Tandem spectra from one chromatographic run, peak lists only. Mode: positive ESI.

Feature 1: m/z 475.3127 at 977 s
120.0785 8
129.1024 16
159.0732 6
187.0726 9
201.1236 11
214.1155 7
216.1005 7
238.1096 6
249.1580 100
250.1623 10

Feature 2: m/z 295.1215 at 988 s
117.9580 11
120.0805 100
121.0831 11
129.1052 8
131.0470 9
133.0882 9
186.0914 20
232.0972 10
248.1328 9
270.1960 9

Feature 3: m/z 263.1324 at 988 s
103.0534 27
104.0597 7
107.0504 7
116.0703 9
119.0506 10
120.0804 100
121.0830 12
136.0757 15
147.1039 8
154.0714 9

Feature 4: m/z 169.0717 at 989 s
70.0208 8
107.0628 16
108.0668 18
115.0544 100
116.0561 14
116.9296 8
121.0796 14
122.0844 13
141.0586 12
142.0644 8

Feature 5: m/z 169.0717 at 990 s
101.0374 11
107.0593 29
108.0689 25
115.0549 100
121.0770 33
122.0898 11
127.0205 14
140.0236 12
142.0647 26
143.0682 13

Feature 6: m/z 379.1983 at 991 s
110.0627 11
114.0911 100
115.0966 16
129.1044 15
156.0657 15
199.1081 23
202.1007 13
205.0730 13
216.1249 27
285.1882 15

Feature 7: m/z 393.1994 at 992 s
99.0505 28
110.0711 34
120.0828 100
129.1029 49
130.1070 29
136.0722 36
149.0229 37
183.1114 46
197.1245 34
287.1368 32

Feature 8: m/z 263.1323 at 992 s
103.0534 29
107.0499 8
114.0321 5
116.0701 23
119.0476 9
120.0807 100
121.0852 8
136.0756 12
155.0792 5
159.0982 5

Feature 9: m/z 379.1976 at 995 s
114.0912 100
120.0803 19
127.0377 7
150.0919 10
160.0957 8
166.0863 11
169.0976 11
213.1616 8
216.1251 20
246.0754 7

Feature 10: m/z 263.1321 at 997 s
91.0574 7
103.0543 32
107.0478 47
116.0717 28
118.0640 11
120.0808 100
121.0844 16
136.0753 31
137.0799 15
147.0453 7

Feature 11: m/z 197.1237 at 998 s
151.0554 6
153.0653 4
154.0719 18
168.0747 4
169.1385 4
177.0564 5
178.0642 15
179.0640 8
194.0838 10
195.0919 100

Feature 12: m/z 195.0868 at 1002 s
98.0611 20
129.0463 17
137.0714 36
151.0517 29
154.0723 51
167.0725 24
169.0678 27
177.0568 20
178.0625 100
179.0617 34

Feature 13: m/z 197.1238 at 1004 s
98.0602 8
124.1130 8
126.0795 8
151.0513 7
153.0663 7
154.0730 16
177.0596 9
178.0631 9
179.0630 8
195.0917 100

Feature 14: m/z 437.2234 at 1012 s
129.0980 68
148.0591 50
159.0867 54
171.1123 52
189.0897 50
229.1557 86
230.1628 62
320.1688 54
326.2085 100
330.1145 52

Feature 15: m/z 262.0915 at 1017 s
115.0558 15
140.0519 10
216.9402 12
217.0766 100
218.0845 17
219.0915 34
220.0952 15
226.1681 10
235.0875 19
245.1038 10

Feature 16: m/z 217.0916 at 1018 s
115.0520 4
118.0720 4
127.0559 6
128.0517 5
130.0666 5
143.0734 17
144.0807 100
145.0838 12
146.0604 5
155.0614 5

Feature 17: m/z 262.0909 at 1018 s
110.0982 13
216.0699 15
217.0766 100
218.0829 23
219.0917 63
220.0926 19
235.0863 36
242.1152 10
243.0815 10
244.0869 11

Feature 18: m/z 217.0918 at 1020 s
115.0536 7
117.0737 6
127.9815 4
128.0493 8
128.0598 5
130.0669 12
132.0923 5
143.0737 30
144.0817 100
145.0822 17

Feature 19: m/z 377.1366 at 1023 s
129.1003 21
135.0128 10
172.0874 20
173.0885 8
200.0786 22
205.0929 10
216.0842 39
243.0885 100
243.1339 9
244.0944 16

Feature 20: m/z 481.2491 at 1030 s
137.0513 62
140.0848 59
188.0711 85
215.1363 74
229.1532 90
236.1286 69
253.1315 85
260.1746 62
285.0827 100
435.6821 62

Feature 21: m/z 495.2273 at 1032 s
128.0715 9
129.0991 13
156.0680 13
198.1000 10
227.1764 8
229.1503 10
243.1341 12
259.1148 100
260.1176 21
263.1337 11

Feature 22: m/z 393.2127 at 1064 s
114.0917 78
120.0798 16
128.1068 100
149.0224 21
150.0917 13
169.0584 12
174.1139 19
216.1237 13
230.1349 19
309.1805 15

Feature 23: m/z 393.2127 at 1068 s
114.0920 100
115.0964 13
120.0795 14
128.1073 58
132.1024 12
150.0920 11
198.1111 21
216.1239 25
230.1403 11
231.1721 14

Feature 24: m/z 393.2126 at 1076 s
114.0925 49
120.0796 24
128.1071 100
149.0229 14
150.0934 15
160.0979 32
174.1147 15
198.1113 20
230.1376 31
248.1515 15

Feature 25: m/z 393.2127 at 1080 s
114.0914 100
128.1071 13
132.1014 16
149.0232 15
150.0906 14
174.1107 12
198.1111 13
216.1245 10
289.1070 9
309.1858 10

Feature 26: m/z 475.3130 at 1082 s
107.0484 65
112.0892 97
133.0860 65
184.1541 68
196.0790 78
199.1818 68
227.0721 84
243.1342 100
263.1423 86
376.7221 76

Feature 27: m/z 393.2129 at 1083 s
114.0918 100
120.0814 9
132.1011 14
149.0209 9
174.1134 11
198.1118 8
201.1239 9
216.1241 27
258.1419 8
273.1811 11

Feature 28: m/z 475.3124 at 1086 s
131.0840 33
229.1525 32
230.1566 33
244.1210 32
258.1546 33
263.1364 100
264.1513 32
292.0828 32
295.1425 38
298.1562 33

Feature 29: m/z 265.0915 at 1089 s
140.0492 7
167.0605 12
185.0726 7
206.0852 100
207.0892 34
209.0702 8
209.1048 9
219.0922 35
247.0862 31
248.0924 11

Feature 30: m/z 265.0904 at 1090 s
120.0804 8
167.0614 12
185.0729 14
206.0837 100
207.0884 30
208.0934 9
219.0914 24
235.0894 15
247.0868 30
248.0924 15

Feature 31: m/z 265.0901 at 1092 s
120.0806 10
167.0602 20
205.0766 18
206.0852 100
207.0897 35
219.0943 37
235.0885 9
236.0890 15
247.0863 33
248.0904 11

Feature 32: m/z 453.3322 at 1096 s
100.1112 33
209.1651 78
210.1483 100
226.1923 32
227.1741 13
326.2804 42
336.2282 29
337.2296 16
435.3307 69
436.3335 25

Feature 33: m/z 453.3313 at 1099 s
100.1136 26
209.1646 91
210.1494 100
226.1900 76
227.1781 24
228.1623 29
326.2812 59
336.2296 50
337.2240 29
435.3339 53

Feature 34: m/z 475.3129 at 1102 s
93.0453 76
93.0837 76
148.0750 79
179.0337 86
211.1398 83
299.6761 100
303.1004 79
344.1408 100
406.2116 86
411.1720 83

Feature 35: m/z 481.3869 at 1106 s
97.0305 6
110.0731 9
123.1163 21
140.1440 100
231.1261 7
259.1141 6
294.1904 6
340.1537 6
342.2652 17
343.2675 13

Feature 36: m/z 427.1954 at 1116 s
111.0641 12
114.0911 100
120.0805 12
166.0880 28
173.0947 13
187.1396 11
208.0948 10
213.1001 11
216.1242 26
343.1630 25

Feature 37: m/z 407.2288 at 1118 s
109.0294 9
128.1074 100
129.1040 8
132.1002 11
152.1089 10
164.1087 9
174.1165 12
212.1263 9
288.1991 12
323.6792 8

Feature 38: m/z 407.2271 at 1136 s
128.1071 100
129.1095 10
132.1025 11
144.0880 7
164.1084 8
199.1846 14
212.1252 19
217.0863 7
230.1402 30
287.1977 7

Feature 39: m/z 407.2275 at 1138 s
100.1116 6
128.1070 100
129.1104 12
132.1047 6
146.1216 7
164.1048 6
194.1192 5
212.1270 17
230.1406 17
287.1979 11

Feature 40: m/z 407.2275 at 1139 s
100.1132 7
128.1072 100
129.1102 16
156.0668 6
164.1072 5
174.1118 13
212.1297 10
230.1407 13
287.1992 11
325.2160 5

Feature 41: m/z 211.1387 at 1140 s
98.0605 30
103.0553 34
114.0907 45
120.0807 100
121.0859 20
138.1286 42
153.0666 12
154.0748 27
196.0619 25
209.1297 12

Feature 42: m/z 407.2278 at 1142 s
128.1073 100
129.1108 12
140.1044 7
194.1164 7
196.0901 6
212.1272 9
230.1392 32
231.1404 7
287.1921 7
323.1929 8

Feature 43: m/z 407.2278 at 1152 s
100.1124 12
124.0818 6
128.1065 100
129.1108 15
132.1023 8
174.1146 7
230.1389 17
287.1957 8
323.1944 10
324.1974 9

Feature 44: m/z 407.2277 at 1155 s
128.1070 100
129.1094 15
164.1074 8
174.1111 8
195.1457 10
212.1317 12
230.1369 36
241.1934 7
245.1871 9
287.1985 8

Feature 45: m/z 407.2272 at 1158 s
110.0961 11
123.0319 10
128.1092 100
132.1023 19
142.1279 11
210.1116 16
228.1054 13
230.1406 27
263.0886 10
292.9298 10

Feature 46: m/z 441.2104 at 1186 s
120.0807 18
128.1068 100
129.1087 18
164.1093 10
166.0870 17
208.0952 16
221.1338 12
230.1406 27
321.1806 10
357.1836 13

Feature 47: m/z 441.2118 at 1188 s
120.0809 12
128.1069 100
129.1093 13
130.1124 12
162.0917 8
166.0902 14
208.0965 17
230.1398 24
321.1854 16
357.1783 9

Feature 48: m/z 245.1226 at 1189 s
98.0591 23
103.0542 18
105.0692 6
112.0285 9
120.0807 100
153.0679 10
154.0739 76
155.0762 17
156.0790 6
172.1113 25

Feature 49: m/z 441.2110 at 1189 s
128.1065 100
129.1083 14
139.0512 11
140.1060 9
162.0908 14
212.1319 9
212.9900 9
230.1375 32
321.1811 13
387.1988 14

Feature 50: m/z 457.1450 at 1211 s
153.0694 55
158.9729 65
166.0523 55
222.0811 63
223.0748 58
343.1014 60
365.1137 100
366.1076 75
383.1209 73
384.1258 58

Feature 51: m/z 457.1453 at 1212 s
115.0345 58
133.0883 61
147.0533 58
167.1225 56
171.1072 56
321.0448 75
366.1039 100
383.1208 58
384.1181 92
415.1978 64

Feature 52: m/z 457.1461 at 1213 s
110.0711 40
111.0664 43
122.0987 36
126.0544 36
130.0595 36
135.0038 40
158.1017 38
258.1167 45
339.1279 38
365.1124 100

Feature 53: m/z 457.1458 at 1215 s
98.0951 64
120.0804 100
156.0780 56
167.0814 59
233.0802 67
290.1562 64
326.9935 59
341.1143 59
365.1170 77
369.0202 62

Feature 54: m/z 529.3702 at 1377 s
123.1162 89
140.1434 100
141.1474 28
212.1637 10
297.2632 13
342.2653 54
382.3025 11
482.3859 75
483.3855 29
484.3618 25

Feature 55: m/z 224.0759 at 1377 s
129.9437 7
132.9552 7
179.0598 100
180.0634 19
181.0749 15
193.0061 8
196.0861 13
198.0727 11
207.0572 17
212.0537 8

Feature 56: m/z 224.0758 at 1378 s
126.9726 10
152.0510 16
153.0438 9
179.0605 100
180.0632 14
181.0762 18
182.0859 9
197.0730 11
206.0652 8
207.0516 20

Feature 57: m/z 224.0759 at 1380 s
153.0466 7
154.0623 13
161.9070 7
171.0569 9
179.0602 100
180.0633 25
181.0774 27
196.0865 7
207.0560 17
207.0797 7

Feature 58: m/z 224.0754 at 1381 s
102.0332 3
179.0600 100
180.0643 13
181.0751 13
182.1010 4
196.0853 10
197.0706 9
206.0765 5
207.0580 14
208.0573 4

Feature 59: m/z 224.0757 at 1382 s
152.0510 6
153.0457 4
171.0547 6
179.0613 100
180.0650 22
181.0766 20
196.0889 5
197.0708 10
207.0589 12
208.0580 4

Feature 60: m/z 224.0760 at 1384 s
152.0517 6
153.0456 4
170.0584 5
179.0606 100
180.0658 28
181.0770 27
196.0854 12
197.0715 7
198.0782 4
207.0539 20

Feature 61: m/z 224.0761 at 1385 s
153.0483 5
171.0565 6
179.0602 100
180.0635 27
181.0761 24
182.0797 5
196.0887 6
197.0714 12
207.0545 17
208.0628 5

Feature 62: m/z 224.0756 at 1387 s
129.0468 7
153.0437 6
171.0561 6
179.0606 100
180.0652 19
181.0765 21
197.0732 8
207.0563 19
207.0795 6
224.0796 6

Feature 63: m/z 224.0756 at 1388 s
99.9710 6
126.9623 6
131.0591 7
149.0105 7
177.1392 7
179.0594 100
180.0654 23
181.0791 16
190.1165 6
207.0559 14

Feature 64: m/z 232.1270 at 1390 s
116.0508 14
130.0665 16
159.0693 100
160.0731 34
162.0559 39
172.0763 28
173.0790 15
175.0626 23
186.0919 72
187.0935 19

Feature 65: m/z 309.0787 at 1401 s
113.0214 9
206.0822 43
207.0910 25
217.0782 8
221.0708 16
234.0772 10
235.0855 19
263.0815 100
264.0855 17
265.0765 12

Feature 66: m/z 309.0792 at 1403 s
180.0816 8
204.0714 9
205.0782 9
206.0848 18
207.0901 25
208.0923 6
217.0791 7
235.0838 14
263.0804 100
264.0837 16

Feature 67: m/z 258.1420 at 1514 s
130.0630 36
158.0590 37
159.0681 76
174.0537 44
175.0665 47
183.0710 46
184.0749 65
185.0776 51
188.0698 44
198.0915 100

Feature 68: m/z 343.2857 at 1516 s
95.0899 4
105.0010 4
110.1072 8
121.1053 5
165.1656 5
183.1745 12
195.9370 5
240.2334 100
241.2366 18
242.2359 8

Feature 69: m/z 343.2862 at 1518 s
95.0863 4
109.1013 3
121.0681 3
123.1136 3
183.1747 19
184.1775 3
240.1576 4
240.2323 100
241.2353 27
242.2370 5

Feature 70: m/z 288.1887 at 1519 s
159.0688 61
160.0729 11
172.0751 32
173.0811 12
183.0656 6
186.0948 16
187.1022 7
200.1099 9
270.1855 100
271.1874 22

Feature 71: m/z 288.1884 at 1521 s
159.0681 65
160.0753 27
172.0745 27
173.0834 18
184.0774 16
185.0835 13
186.0942 36
198.0914 14
270.1838 100
271.1907 29

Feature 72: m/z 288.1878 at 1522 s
158.0627 14
159.0685 48
160.0724 23
161.0827 6
172.0751 26
184.0760 14
185.0794 9
199.0983 9
270.1858 100
271.1904 12

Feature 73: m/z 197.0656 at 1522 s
113.9663 9
116.9725 9
140.0589 7
143.0658 8
166.9450 9
168.0689 19
169.0759 100
170.0814 16
179.0598 27
183.0762 7

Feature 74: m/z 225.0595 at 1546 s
126.9666 9
137.9653 7
152.0490 6
153.0476 15
170.0612 7
171.0541 10
179.0604 100
180.0626 16
197.0702 22
207.0548 16

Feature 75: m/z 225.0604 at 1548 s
125.0428 4
152.0499 6
153.0437 3
154.0502 4
179.0608 100
180.0632 16
197.0737 10
198.0712 3
207.0572 13
208.0577 7

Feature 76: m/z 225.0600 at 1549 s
129.0448 3
152.0491 8
153.0442 4
170.0626 3
171.0551 4
179.0606 100
180.0624 17
181.0702 3
197.0718 7
207.0548 20

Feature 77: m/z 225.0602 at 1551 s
152.0496 8
153.0454 2
170.0610 3
171.0555 4
179.0610 100
180.0632 13
181.0776 3
197.0728 7
207.0555 14

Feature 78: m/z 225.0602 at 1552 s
152.0498 5
153.0450 2
171.0557 3
179.0609 100
180.0634 17
197.0716 7
207.0555 14
208.0615 2

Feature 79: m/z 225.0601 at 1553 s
152.0493 6
153.0455 4
171.0572 3
179.0607 100
180.0638 15
197.0711 8
207.0559 14
208.0577 4

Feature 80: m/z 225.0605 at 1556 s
152.0500 7
153.0460 2
171.0553 3
179.0609 100
180.0634 13
197.0709 6
207.0561 13
208.0593 3

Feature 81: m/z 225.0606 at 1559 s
152.0499 4
171.0552 2
179.0608 100
180.0636 13
197.0715 5
207.0559 11

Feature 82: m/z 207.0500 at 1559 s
102.0341 9
128.0473 10
152.0500 50
153.0464 25
154.0480 9
155.0609 9
170.0597 13
171.0539 13
179.0609 100
180.0620 15

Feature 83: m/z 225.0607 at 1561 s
152.0491 4
153.0465 3
171.0560 2
179.0608 100
180.0639 12
197.0712 4
207.0558 10

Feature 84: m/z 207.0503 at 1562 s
128.0486 16
129.0454 6
130.0449 7
152.0503 35
153.0468 25
170.0598 23
171.0572 16
178.0547 12
179.0602 100
180.0642 9

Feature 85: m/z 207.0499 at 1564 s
125.0409 7
128.0488 12
129.0449 9
152.0498 43
153.0470 15
170.0590 15
171.0539 13
179.0606 100
180.0607 16
197.0677 8

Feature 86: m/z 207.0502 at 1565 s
129.0444 6
130.0394 6
131.0426 4
152.0497 30
153.0463 14
154.0421 5
170.0609 12
171.0568 12
179.0603 100
180.0599 10

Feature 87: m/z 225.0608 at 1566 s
152.0499 4
153.0458 2
179.0612 100
180.0638 12
197.0708 4
207.0562 11
208.0585 2

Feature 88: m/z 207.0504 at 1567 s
125.0376 10
128.0504 6
130.0385 10
152.0500 34
153.0472 15
154.0435 6
170.0611 17
171.0554 10
179.0605 100
180.0600 17

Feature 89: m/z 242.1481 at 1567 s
158.0587 9
159.0695 28
160.0696 12
168.0804 27
170.0603 7
172.0763 14
184.0764 100
185.0830 56
186.0891 9
198.0915 12

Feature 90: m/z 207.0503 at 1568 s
128.0511 7
129.0448 9
130.0401 14
146.0622 4
152.0503 31
153.0462 16
170.0592 13
171.0574 9
179.0607 100
180.0623 22

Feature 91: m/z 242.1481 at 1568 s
159.0668 49
160.0693 11
168.0818 7
172.0765 33
173.0808 9
184.0759 100
185.0828 52
186.0894 13
198.0931 8
199.1038 8

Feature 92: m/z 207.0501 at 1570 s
102.0339 7
125.0384 8
128.0484 14
130.0389 7
152.0498 33
153.0468 14
170.0602 13
171.0542 13
179.0606 100
180.0620 14

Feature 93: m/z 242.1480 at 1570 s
158.0581 15
159.0680 54
160.0712 8
168.0809 15
169.0862 10
172.0754 27
184.0759 100
185.0821 62
186.0886 20
198.0928 10

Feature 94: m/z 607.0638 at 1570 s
158.9633 7
197.0209 4
247.0482 100
248.0522 14
265.0591 11
269.0304 41
270.0314 6
309.0204 4
381.1612 4
605.3300 4

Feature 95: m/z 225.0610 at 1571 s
152.0498 6
153.0460 2
179.0613 100
180.0638 15
197.0715 4
207.0559 13
208.0588 2

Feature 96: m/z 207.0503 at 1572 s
125.0383 6
128.0502 6
130.0391 5
152.0498 29
153.0449 19
154.0465 5
170.0604 10
171.0555 16
179.0606 100
180.0611 10

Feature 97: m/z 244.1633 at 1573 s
146.0588 2
158.0594 3
159.0682 100
160.0720 13
172.0767 32
173.0822 7
184.0760 20
185.0828 9
186.0889 5
242.1524 4

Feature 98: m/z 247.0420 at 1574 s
130.0657 10
158.0597 8
159.0675 47
160.0708 85
161.0757 17
172.0754 12
173.0780 23
174.0882 12
244.1712 9
245.1728 100

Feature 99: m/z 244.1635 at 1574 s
120.0427 3
130.0654 3
145.0510 3
159.0684 100
160.0719 22
172.0757 28
173.0813 10
174.0900 2
184.0751 9
242.1545 3

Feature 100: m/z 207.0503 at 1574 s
102.0356 7
125.0396 6
128.0505 14
130.0402 14
152.0501 45
153.0468 20
170.0588 14
171.0549 16
179.0605 100
180.0614 22

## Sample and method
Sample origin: Pseudomonas aeruginosa
Mass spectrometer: maXis
Preparation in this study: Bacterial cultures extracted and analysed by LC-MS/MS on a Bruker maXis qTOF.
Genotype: wild type
Strain: PAO1
Title: Paeruginosa PAO1 - PhzF2 metabolomics
Accession: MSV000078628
